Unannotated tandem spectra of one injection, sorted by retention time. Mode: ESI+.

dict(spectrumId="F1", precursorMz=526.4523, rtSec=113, mz=[89.0607, 133.0859, 177.1115, 184.0719, 186.0759, 221.1377, 229.0028, 239.1494, 283.1754, 327.2016, 379.1094, 435.1705, 457.1515, 509.1836, 509.4048, 513.2153, 513.3640, 524.7554], intensity=[9, 25, 13, 2, 1, 4, 3, 3, 3, 100, 1, 13, 36, 2, 19, 13, 25, 2])

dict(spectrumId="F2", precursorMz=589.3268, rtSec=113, mz=[59.0624, 280.1620, 283.1725, 297.2378, 327.2021, 457.1588, 509.4028, 513.2131, 513.3601, 526.4309, 575.3126, 575.4131, 589.3233], intensity=[6, 1, 1, 3, 20, 3, 5, 2, 2, 64, 8, 100, 31])

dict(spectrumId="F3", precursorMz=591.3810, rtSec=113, mz=[59.0611, 101.1079, 297.2397, 311.2580, 327.2024, 457.1524, 509.4119, 513.3615, 526.3235, 526.4286, 531.2769, 533.3451, 575.3127, 575.4125, 589.3221, 591.3862], intensity=[1, 1, 1, 1, 13, 2, 3, 3, 1, 42, 1, 2, 7, 82, 36, 100])

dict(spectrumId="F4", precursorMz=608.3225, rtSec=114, mz=[104.1074, 327.2043, 457.1508, 463.2128, 492.2744, 509.3988, 526.4291, 532.3435, 533.3427, 548.2960, 575.3024, 575.4129, 589.3250, 589.4442, 591.3111, 591.3884, 591.5309, 608.3242], intensity=[3, 6, 2, 2, 4, 2, 24, 1, 2, 4, 3, 42, 16, 1, 3, 100, 1, 80])

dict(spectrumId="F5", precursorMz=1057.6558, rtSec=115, mz=[473.2661, 489.2393, 532.3392, 548.3110, 1041.6909, 1042.6875, 1057.6633], intensity=[4, 1, 23, 19, 100, 1, 76])

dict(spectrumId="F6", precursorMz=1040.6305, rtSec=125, mz=[184.0722, 492.3417, 510.3558, 526.4280, 547.1413, 547.2687, 547.3576, 553.2540, 1040.6156], intensity=[1, 2, 100, 2, 2, 58, 14, 7, 26])

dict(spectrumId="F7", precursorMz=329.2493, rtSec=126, mz=[98.9843, 133.0997, 135.1175, 137.1344, 147.1147, 149.1318, 163.1478, 173.1247, 175.1536, 177.1586, 191.1789, 215.1783, 271.2415, 289.2156, 289.2517], intensity=[1, 1, 7, 2, 1, 7, 1, 1, 2, 2, 100, 1, 5, 1, 23])

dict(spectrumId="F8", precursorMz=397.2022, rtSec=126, mz=[117.0726, 119.0859, 121.1023, 133.0640, 135.0791, 135.1196, 149.1314, 191.1805, 197.1302, 207.1803, 271.2464, 289.2542, 328.2098, 329.1620, 329.1947, 329.2445, 380.3237, 397.1990], intensity=[2, 48, 2, 5, 3, 2, 3, 59, 2, 2, 3, 26, 3, 5, 10, 100, 4, 27])

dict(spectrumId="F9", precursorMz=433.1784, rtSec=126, mz=[57.0734, 147.0220, 147.1168, 159.0801, 213.1640, 215.1427, 223.0518, 241.0623, 244.9967, 271.2047, 279.1146, 321.0282, 329.2466, 335.1774, 377.0908, 397.2047, 416.2146, 425.2674], intensity=[5, 3, 16, 4, 2, 11, 19, 4, 19, 13, 19, 30, 7, 27, 57, 4, 3, 100])

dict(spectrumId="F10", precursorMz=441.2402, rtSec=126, mz=[147.0194, 147.1170, 159.0794, 215.1422, 223.0517, 241.0627, 241.1548, 244.9967, 271.2062, 279.1135, 321.0291, 335.1758, 377.0894, 424.3633, 425.2637, 433.1530, 441.2372], intensity=[1, 5, 2, 4, 8, 2, 1, 7, 4, 5, 11, 6, 18, 1, 10, 100, 20])

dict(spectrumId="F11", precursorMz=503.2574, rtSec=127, mz=[147.0218, 165.0302, 175.0181, 241.0620, 244.9959, 254.9848, 313.1168, 321.0260, 377.0910, 433.1537, 441.2373, 447.1958, 487.2360, 487.3597, 489.2116, 489.3669, 489.4416, 503.2612], intensity=[10, 8, 3, 4, 4, 2, 2, 49, 90, 100, 5, 2, 9, 46, 56, 7, 2, 6])

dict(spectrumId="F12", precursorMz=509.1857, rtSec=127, mz=[147.0193, 165.0316, 175.0154, 215.1425, 223.0518, 241.0625, 271.2070, 279.1131, 321.0286, 335.1781, 377.0922, 433.1540, 453.1248, 489.2154, 492.2272, 503.3322, 506.2456, 509.1847], intensity=[9, 6, 4, 2, 8, 4, 3, 5, 56, 5, 100, 54, 6, 59, 2, 1, 11, 27])

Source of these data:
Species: Mus musculus
Time: 1 year old
Sex: female
Method: QTOF positive mode
Material: retinal tissue
Study: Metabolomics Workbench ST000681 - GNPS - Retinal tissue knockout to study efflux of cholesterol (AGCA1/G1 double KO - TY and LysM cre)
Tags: Metabolomics Workbench, ST000681, MS analysis
Accession: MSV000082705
